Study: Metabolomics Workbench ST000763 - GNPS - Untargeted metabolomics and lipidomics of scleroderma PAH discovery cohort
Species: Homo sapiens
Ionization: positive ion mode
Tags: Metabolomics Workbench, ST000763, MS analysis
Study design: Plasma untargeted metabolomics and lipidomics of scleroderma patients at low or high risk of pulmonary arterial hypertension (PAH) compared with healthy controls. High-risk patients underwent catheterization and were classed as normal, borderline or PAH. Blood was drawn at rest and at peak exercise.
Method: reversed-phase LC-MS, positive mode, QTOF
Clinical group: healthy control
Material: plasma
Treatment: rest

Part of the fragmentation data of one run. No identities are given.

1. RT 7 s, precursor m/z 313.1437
strong (>30%): 91.0548 149.0226 313.1442
medium (5-30%): 205.0855
weak (<5%): 88.1145 100.1129 212.1423 239.0681 253.1149 271.1451 296.1911

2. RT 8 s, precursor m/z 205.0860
strong (>30%): 102.9997 118.0822 145.0483
medium (5-30%): 78.9800 84.9938 88.0741 88.1098 145.0052 147.0903 149.0152 149.1033 163.0477 163.9708 188.0938

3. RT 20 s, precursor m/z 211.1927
strong (>30%): 88.1087
medium (5-30%): 169.0943
weak (<5%): 88.0725 127.0569

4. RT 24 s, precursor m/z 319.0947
strong (>30%): 138.9385 319.0946
medium (5-30%): 136.9402 218.9423 220.9410 236.9149
weak (<5%): 94.9302 234.9184 258.9792 274.9120

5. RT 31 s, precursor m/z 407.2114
strong (>30%): 347.0217 390.1906
medium (5-30%): 105.0697 106.0754 107.0758 121.0679 122.0691 269.1327 324.2034 325.1398 347.0740 362.9605 390.2738
weak (<5%): 243.0107

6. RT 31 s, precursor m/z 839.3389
strong (>30%): 425.1366 453.1674
medium (5-30%): 839.3409

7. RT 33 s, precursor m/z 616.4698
strong (>30%): 616.4626
medium (5-30%): 202.2172 327.1955 415.2520 454.1627 599.4346
weak (<5%): 117.0947 133.0868 177.1132 202.1790 283.1726 371.2369 581.4419 583.2252

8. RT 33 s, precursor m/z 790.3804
strong (>30%): 387.1812 404.2047 790.3846
medium (5-30%): 105.0712 267.1199 415.2143 432.2353 453.1609 454.1751
weak (<5%): 121.0646 369.1639 437.1932 438.1981 454.1542

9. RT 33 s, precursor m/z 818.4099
strong (>30%): 415.2118 432.2384
medium (5-30%): 119.0855 281.1383 387.1805 404.2069 818.4103
weak (<5%): 135.0806

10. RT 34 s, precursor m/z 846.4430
strong (>30%): 415.2105 432.2373
medium (5-30%): 119.0856 135.0807 281.1387 846.4396
weak (<5%): 295.1182 397.2014

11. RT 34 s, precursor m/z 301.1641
strong (>30%): 113.0597 180.9769
medium (5-30%): 55.0182 83.0463 156.1043 164.1532 182.0926 214.1648 225.0779 244.9975 255.1089 283.2257 284.1104 284.1723

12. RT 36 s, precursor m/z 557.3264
strong (>30%): 143.1178 143.1539 557.3187
medium (5-30%): 363.1297 497.1947
weak (<5%): 101.1116 142.1363 371.2229 437.1936 497.2128

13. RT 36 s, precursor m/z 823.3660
strong (>30%): 437.1934
medium (5-30%): 409.1619 823.3599
weak (<5%): 453.1662

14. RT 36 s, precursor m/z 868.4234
strong (>30%): 453.1657 454.1701

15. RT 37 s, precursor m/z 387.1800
strong (>30%): 105.0707 331.1319
medium (5-30%): 119.0495 121.0660 133.0653 147.0674 175.0155 267.1232 275.0704
weak (<5%): 93.0718 119.0836 219.1376 281.1057 369.2058

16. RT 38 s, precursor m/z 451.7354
strong (>30%): 416.3189 433.3285 434.3265 435.1726
medium (5-30%): 165.0344 228.9977 434.2986

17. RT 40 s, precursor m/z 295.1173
strong (>30%): 133.0647 295.1187
medium (5-30%): 105.0712 127.0409 151.0781 277.1056 277.1603 277.2174
weak (<5%): 97.0292 145.0517 151.1122 162.0981 222.1233 249.2214

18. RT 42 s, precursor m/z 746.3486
strong (>30%): 415.2122 432.2384
medium (5-30%): 119.0861 281.1387 746.3565
weak (<5%): 135.0808 332.1485

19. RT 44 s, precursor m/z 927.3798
strong (>30%): 513.1794 867.3602 927.3801
medium (5-30%): 453.1606
weak (<5%): 513.1224

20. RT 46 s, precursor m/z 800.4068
strong (>30%): 369.1818 415.2106 800.4117
medium (5-30%): 119.0854 281.1390 313.1201 386.2094 432.2380
weak (<5%): 135.0802

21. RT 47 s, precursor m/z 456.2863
strong (>30%): 88.1133 439.3347 456.2812
medium (5-30%): 133.0849 327.2022 375.3295 385.3106 403.3217 421.3346
weak (<5%): 59.0630 88.0773 89.0601 279.2308 289.2186

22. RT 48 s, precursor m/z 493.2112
strong (>30%): 331.1311 395.1052 451.1656 493.2155
medium (5-30%): 175.0128 321.0304 339.0397 377.0956 387.1897 420.2406 433.1625 448.2076 457.3363 476.2996

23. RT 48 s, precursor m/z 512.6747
strong (>30%): 283.1768 453.1578 495.3788
medium (5-30%): 100.1148 133.0880 195.1276 275.0468 289.0669 319.0832 327.2008 379.1011 459.3416 477.3592 477.3855

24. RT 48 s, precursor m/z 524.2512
strong (>30%): 451.1653
medium (5-30%): 331.1315 377.0901 387.1948 395.1024 433.1558 507.2270 524.2547

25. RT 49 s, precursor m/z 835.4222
strong (>30%): 421.2190 835.4179
medium (5-30%): 437.1942
weak (<5%): 287.1470 420.2061 421.1655

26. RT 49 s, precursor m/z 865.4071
strong (>30%): 451.2099 453.1642 865.4107
medium (5-30%): 437.1920 451.1543

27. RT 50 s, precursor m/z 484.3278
strong (>30%): 88.1138 100.1135 251.1282 431.3514
medium (5-30%): 83.0866 88.0772 133.0644 385.2061 389.3442 397.2069 403.3582 413.3404 449.3621 467.3726

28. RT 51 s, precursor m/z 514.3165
strong (>30%): 100.1135 119.0867 415.2116 514.3146
medium (5-30%): 83.0876 135.0811 281.1390
weak (<5%): 55.0580 133.0658 295.1188 397.2006 454.1642 512.6802

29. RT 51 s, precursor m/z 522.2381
strong (>30%): 393.0854 449.1488
medium (5-30%): 337.0234 505.2152 522.2377
weak (<5%): 260.9916 466.1739

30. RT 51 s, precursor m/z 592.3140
strong (>30%): 592.3168
medium (5-30%): 88.1135 451.1642 493.2125
weak (<5%): 88.0766 100.1134 178.1219 331.1365 377.0982 387.1932 395.1025 433.1561 437.1903 512.4287

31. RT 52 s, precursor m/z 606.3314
strong (>30%): 451.1635 606.3309
medium (5-30%): 550.2670
weak (<5%): 100.1129 331.1289 377.0932 387.1921 395.1007 433.1529

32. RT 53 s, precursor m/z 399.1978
strong (>30%): 343.1295 399.1961
medium (5-30%): 119.0853 175.0140 227.0453 235.1470 287.0677 299.1613 338.9669
weak (<5%): 83.0503 100.1141 199.0711 256.9630 283.1081

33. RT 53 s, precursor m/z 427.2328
strong (>30%): 427.2357
medium (5-30%): 59.0635 119.0863 283.1759 284.1787 363.3261 391.3180 409.3282 410.3227
weak (<5%): 100.1141 159.0795 309.2429 373.3075 410.3766

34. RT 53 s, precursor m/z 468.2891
strong (>30%): 100.1131 184.0739 451.1649 451.3566
medium (5-30%): 239.1504 283.1765 331.1348 377.0884 387.3251 395.0992 415.3253 432.3555 433.3409 450.2967

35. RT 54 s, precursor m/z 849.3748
strong (>30%): 435.1651 437.1950 849.3837
medium (5-30%): 416.2179 417.2180 453.1735
weak (<5%): 434.2492 465.2267 789.2847 789.4017

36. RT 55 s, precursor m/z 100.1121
strong (>30%): 55.0576 83.0873 100.1143
weak (<5%): 53.0419

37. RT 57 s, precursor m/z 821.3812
strong (>30%): 407.1841 437.1936 821.3860
medium (5-30%): 453.1699 479.2476
weak (<5%): 423.1608

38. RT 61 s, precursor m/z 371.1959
strong (>30%): 59.0631 371.1953
medium (5-30%): 119.0864 185.1319 203.1440 268.2623 289.1523 315.1329
weak (<5%): 129.0557 133.0669 157.0999 159.1172 175.0154 221.1558

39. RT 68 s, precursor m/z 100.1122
strong (>30%): 55.0576 83.0880 100.1145
weak (<5%): 53.0411

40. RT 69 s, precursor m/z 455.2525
strong (>30%): 59.0627 455.2534
medium (5-30%): 419.3468
weak (<5%): 100.1138 119.0852 337.2076 356.2207 377.3440 391.3496 395.3546 402.3135 437.3494

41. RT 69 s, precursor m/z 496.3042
strong (>30%): 100.1132 496.3074
medium (5-30%): 263.1277 397.2008
weak (<5%): 83.0872 119.0866 184.0724 230.2466 479.3698

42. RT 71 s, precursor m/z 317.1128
strong (>30%): 256.9628 282.2510 317.1161
medium (5-30%): 124.1240 196.9208 254.2535 256.2649 264.2379 300.1592 300.2624
weak (<5%): 196.9564 256.9873 258.1357 272.1488

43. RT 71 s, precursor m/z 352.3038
strong (>30%): 335.2801 352.3059
medium (5-30%): 74.0983 89.0638 133.0819 195.1227
weak (<5%): 85.1002 88.1132 89.0581 100.1143 127.0880 139.0236 177.1115 239.1606

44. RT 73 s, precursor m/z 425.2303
strong (>30%): 133.0643 291.1573 425.2298
medium (5-30%): 85.0296 135.0798 141.0922 159.1210 187.1078 233.1129 240.1523 249.1044 372.2952 390.3098 408.3460

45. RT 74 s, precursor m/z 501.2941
strong (>30%): 501.2934
medium (5-30%): 59.0633
weak (<5%): 405.3099 419.1814 433.1251 448.3392 456.2410 466.3792 471.2480 483.3700 499.6893 499.7366

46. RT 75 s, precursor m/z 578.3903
strong (>30%): 520.3392
medium (5-30%): 184.0733 502.3284 578.3909

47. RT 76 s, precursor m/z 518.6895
strong (>30%): 88.1109 100.1122 184.0738 192.9550 455.1829 482.3791 500.3742 501.3629 502.3273
medium (5-30%): 104.1107 119.0790 121.1029 184.0850 447.3476

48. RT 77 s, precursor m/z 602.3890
strong (>30%): 544.3390
medium (5-30%): 184.0734 526.3297 602.3909
weak (<5%): 104.1078

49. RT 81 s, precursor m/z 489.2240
strong (>30%): 489.2267
medium (5-30%): 59.0627 472.2757
weak (<5%): 105.0695 119.0856 120.0874 133.0647 134.0673 249.1115 250.1168 375.1090 392.3361 416.2137 431.1802

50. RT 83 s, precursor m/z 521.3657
strong (>30%): 184.0732 185.0759 503.3318
medium (5-30%): 104.1076 105.1108 124.9997
weak (<5%): 86.0975 166.0625 258.1097 338.2767 444.2570 519.6842

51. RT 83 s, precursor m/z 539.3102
strong (>30%): 521.4188 539.3118
medium (5-30%): 104.1077 391.3557 455.1851 467.3931 502.3303 503.4106 504.4087 509.7696 522.4139
weak (<5%): 223.1667 379.2903 485.3901

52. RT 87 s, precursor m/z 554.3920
strong (>30%): 184.0733 496.3395
medium (5-30%): 554.3932
weak (<5%): 478.3276 519.4027 537.4149

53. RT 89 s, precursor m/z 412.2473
strong (>30%): 100.1125 412.2475
medium (5-30%): 83.0872 251.1832 265.0500 268.1487 359.2964 377.3038 382.2501 395.3343
weak (<5%): 59.0636 88.1133 352.1414 395.1869

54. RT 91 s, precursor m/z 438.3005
strong (>30%): 100.1135 438.2990
medium (5-30%): 239.1487 375.3196 385.3103 403.3171 421.3319
weak (<5%): 83.0868 88.1128 189.1273 318.1835 339.1996 361.3118 421.3652

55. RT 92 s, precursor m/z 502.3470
strong (>30%): 502.3505
medium (5-30%): 443.2724 485.3487
weak (<5%): 104.1069 119.0846 161.0184 247.2100 313.2739 319.2827 359.2101 361.2760 399.2469 467.3737 485.2875

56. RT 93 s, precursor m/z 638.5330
strong (>30%): 638.5288
medium (5-30%): 100.1126 496.3397 534.2784
weak (<5%): 184.0732 478.2538 503.4038 518.3239 539.4231 560.3647 578.3375 578.3713 580.3450 603.4600

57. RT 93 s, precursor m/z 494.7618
strong (>30%): 165.0303 284.1564 435.1582 435.1891 477.1961 477.2189
medium (5-30%): 104.1060 184.0720 228.9970 283.1758 478.2156

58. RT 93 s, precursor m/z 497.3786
strong (>30%): 184.0735 185.0765 479.3329
medium (5-30%): 86.0979 104.1080 105.1109 125.0004 314.2780
weak (<5%): 166.0630 258.1113 313.2756 420.2586 495.7570

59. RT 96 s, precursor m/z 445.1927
strong (>30%): 445.1905
medium (5-30%): 223.0519 333.0633 389.1251
weak (<5%): 111.0228 205.0408 215.1380 241.0627 257.0402 271.2045 279.1151 297.1227 335.1794 346.0231

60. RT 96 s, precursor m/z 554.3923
strong (>30%): 496.3377
medium (5-30%): 184.0732 478.3276 554.3908
weak (<5%): 104.1078

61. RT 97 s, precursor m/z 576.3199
strong (>30%): 435.1681 477.2150 576.3192
medium (5-30%): 100.1138 183.0405 229.0013 379.1047 459.2454 518.3206 520.3395
weak (<5%): 165.0296 184.0731 558.4626 559.2863

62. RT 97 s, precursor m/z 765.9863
strong (>30%): 518.3207
medium (5-30%): 459.2453 519.3218 765.9831
weak (<5%): 104.1079

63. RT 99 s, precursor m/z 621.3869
strong (>30%): 522.3541 621.3950
medium (5-30%): 184.0726
weak (<5%): 104.1071 504.3471 505.2800 561.3049

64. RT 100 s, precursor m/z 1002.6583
strong (>30%): 1002.6516
medium (5-30%): 496.3399 518.3195 522.3523 534.2946
weak (<5%): 459.2468 497.3431 519.3214 523.3611 544.3298 545.3369 616.1749 942.4831 991.6542

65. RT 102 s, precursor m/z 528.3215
strong (>30%): 469.2893 528.3202
medium (5-30%): 104.1079 339.2885 387.2867 425.2627 510.2917
weak (<5%): 59.0624 100.1135 478.3322 483.3112 493.4016 504.3430 511.4048

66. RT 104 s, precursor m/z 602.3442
strong (>30%): 602.3467
medium (5-30%): 119.0876 485.2613 503.2344 544.3341 557.2914
weak (<5%): 100.1125 416.2359 421.2003 541.2079 543.2831 549.4440 567.4660 585.4679

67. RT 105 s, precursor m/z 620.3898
strong (>30%): 560.3009 620.3894
medium (5-30%): 88.1137 104.1069 184.0721 321.2052 445.2025 457.2014 465.1770 501.2279 504.2732 521.2377
weak (<5%): 100.1147 259.0132

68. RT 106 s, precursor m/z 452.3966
strong (>30%): 239.1485 279.2362 389.3422 399.3295 407.3351 417.3389
medium (5-30%): 88.1149 89.0608 100.1144 133.0872 185.1216 435.1641 435.3373 435.3636

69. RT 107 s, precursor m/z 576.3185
strong (>30%): 435.1693 477.2142 576.3165
medium (5-30%): 100.1128 183.0410 184.0735 229.0027 379.1053 520.3381
weak (<5%): 147.0197 165.0289 271.0478 502.3295 558.4601

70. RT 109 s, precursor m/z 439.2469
strong (>30%): 319.1935 439.2480
medium (5-30%): 379.2166
weak (<5%): 107.0872 133.0671 135.0813 159.1172 161.1321 207.1021 263.1304 305.1728

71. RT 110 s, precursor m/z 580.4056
strong (>30%): 522.3549 580.4009
medium (5-30%): 184.0733 504.3437
weak (<5%): 104.1085

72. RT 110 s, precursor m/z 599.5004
strong (>30%): 319.1938 599.4915
medium (5-30%): 59.0633
weak (<5%): 364.1833 510.3621 511.3618 512.3582 526.2902

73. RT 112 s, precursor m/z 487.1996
strong (>30%): 487.2006
medium (5-30%): 219.0561 353.1281
weak (<5%): 157.0677 264.2362 427.2921 428.2854 434.3791 443.3321 469.2899 469.3698 470.2509 470.3885 485.6514

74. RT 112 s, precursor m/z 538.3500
strong (>30%): 100.1129 259.0139 439.2461 465.1784 480.3443 503.4061 521.4212 538.3534
medium (5-30%): 467.3846 478.1861 485.3961 521.1795 521.2390 532.3444

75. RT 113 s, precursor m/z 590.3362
strong (>30%): 435.1692 590.3371
medium (5-30%): 100.1126 183.0403 229.0024 379.1054 491.2311
weak (<5%): 165.0308 532.3400

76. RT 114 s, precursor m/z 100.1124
strong (>30%): 55.0579 83.0873 100.1141
weak (<5%): 53.0424

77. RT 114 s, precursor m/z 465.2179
strong (>30%): 235.1477 331.1458
medium (5-30%): 119.0869 197.0719 213.0513 220.1252 223.1468 237.1625 259.0142 313.1316 412.3264 448.2320 448.3497 465.2113

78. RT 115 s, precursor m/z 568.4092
strong (>30%): 510.3537
medium (5-30%): 184.0731 492.3426 568.4052
weak (<5%): 104.1083

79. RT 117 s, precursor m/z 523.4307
strong (>30%): 184.0728 505.3479 505.4176 523.4272
medium (5-30%): 59.0632 104.1082 105.1108 125.0008 185.0767 469.3900 487.4150
weak (<5%): 340.2920 469.4111 506.2648

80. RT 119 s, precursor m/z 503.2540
strong (>30%): 313.1208 447.1913 503.2571
medium (5-30%): 171.1182 257.0558 435.1703
weak (<5%): 83.0518 88.1163 175.0113 227.0401 227.0522 229.0039 283.1096 444.2642

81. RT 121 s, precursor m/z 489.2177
strong (>30%): 321.0282 377.0912 433.1537 489.2174
medium (5-30%): 147.0202
weak (<5%): 175.0143 241.0630

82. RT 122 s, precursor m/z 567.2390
strong (>30%): 567.2374
medium (5-30%): 59.0633 447.2711
weak (<5%): 259.0121 319.1929 403.2872 466.1892 504.4226 509.3776 514.4320 526.2401 532.4362 549.4554 550.4472

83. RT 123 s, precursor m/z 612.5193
strong (>30%): 559.4692 577.4807 595.4898
medium (5-30%): 391.3560 405.3723 435.3469 612.5158
weak (<5%): 185.1170 279.2323 375.3597 421.3637 541.4542

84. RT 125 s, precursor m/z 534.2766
strong (>30%): 433.1528 534.2744
medium (5-30%): 321.0288 377.0900 478.2141 489.2152
weak (<5%): 244.9979 279.1143 335.1758

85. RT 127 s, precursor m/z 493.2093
strong (>30%): 377.0931 433.1551
medium (5-30%): 215.1439 223.0510 271.2056 279.1147 321.0284 335.1759
weak (<5%): 213.1627 243.1753 493.2064

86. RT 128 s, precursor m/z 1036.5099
strong (>30%): 531.2729 548.3009 1036.5101
medium (5-30%): 397.2011
weak (<5%): 119.0865 307.1169 411.1791

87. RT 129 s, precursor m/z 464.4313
strong (>30%): 88.1138 171.1377 464.4309
medium (5-30%): 292.3002 310.3114 390.2758 411.3250 429.3390 446.3043 447.3293
weak (<5%): 88.0776 173.0139 401.3484 405.1893

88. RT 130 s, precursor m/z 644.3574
strong (>30%): 531.2723 644.3585
medium (5-30%): 119.0888 263.1323 459.2836 546.3625 585.3278 603.2259 627.4824
weak (<5%): 133.0869 177.1109 397.1984 584.3035 627.3016

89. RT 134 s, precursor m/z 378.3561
strong (>30%): 279.0927 378.3573
medium (5-30%): 100.1114 151.0981 201.0465 296.1965
weak (<5%): 195.1203 295.1476 295.1863 295.2199 297.0125 333.3024 361.2129 361.2947

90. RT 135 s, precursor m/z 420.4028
strong (>30%): 88.1132 420.4040
medium (5-30%): 88.0751 149.0239 171.1379 299.1888 300.1874 325.0381 360.2047 362.2342 385.3078 403.2498 403.3138
weak (<5%): 385.2829

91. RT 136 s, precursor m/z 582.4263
strong (>30%): 524.3708
medium (5-30%): 184.0730 506.3573 582.4234
